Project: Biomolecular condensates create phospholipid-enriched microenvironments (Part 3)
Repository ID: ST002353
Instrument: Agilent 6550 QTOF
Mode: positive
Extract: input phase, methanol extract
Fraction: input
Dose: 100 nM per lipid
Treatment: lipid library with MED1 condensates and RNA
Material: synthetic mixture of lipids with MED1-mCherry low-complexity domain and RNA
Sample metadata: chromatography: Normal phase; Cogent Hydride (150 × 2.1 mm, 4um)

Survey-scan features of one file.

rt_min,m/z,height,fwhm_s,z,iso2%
14.10,58.064,3.2e4,27,-,-
14.10,83.060,2.1e4,24,-,-
14.12,425.276,1.4e4,22,-,-
14.14,481.302,1.7e4,27,-,-
14.14,494.335,1.2e4,19,-,-
14.15,449.276,2.2e4,31,-,-
14.15,227.200,8.7e3,12,-,-
14.19,98.071,1.4e4,19,-,-
14.20,467.311,1.2e4,20,-,-
14.20,224.209,7.6e3,9,-,-
14.22,249.221,9.9e3,23,-,-
14.25,235.170,1.8e4,249,-,-
14.27,317.057,9.4e3,25,-,-
14.33,138.091,1.5e4,42,-,-
14.40,269.139,1.2e4,35,-,-
14.42,209.154,1.1e4,32,-,-
14.65,161.096,1.4e4,59,-,-
14.81,147.113,2.3e4,17,-,-
14.88,371.075,3.4e4,136,-,-
14.96,261.108,2.4e4,118,-,-
15.03,279.160,1.8e4,242,-,-
15.23,323.135,3.0e4,338,-,-
15.46,306.130,2.9e4,145,-,-
15.81,131.081,3.1e4,94,-,-
15.89,119.082,3.4e4,16,-,-
15.92,310.122,3.3e4,140,-,-
15.99,238.116,3.0e4,167,-,-
16.30,296.106,1.6e4,14,-,-
16.70,352.155,1.8e4,45,-,-
16.72,261.109,1.1e4,40,-,-
16.77,185.164,1.8e4,41,-,-
16.80,173.091,8.5e3,139,-,-
16.88,629.153,3.0e4,41,1,-
16.93,177.088,7.2e3,48,-,-
17.00,249.184,5.8e3,9,-,-
17.06,205.086,6.8e3,5,-,-
17.06,367.171,6.2e3,28,-,-
17.10,332.104,9.9e3,41,-,-
17.13,407.073,8.6e3,39,-,-
17.16,341.199,5.8e3,6,-,-
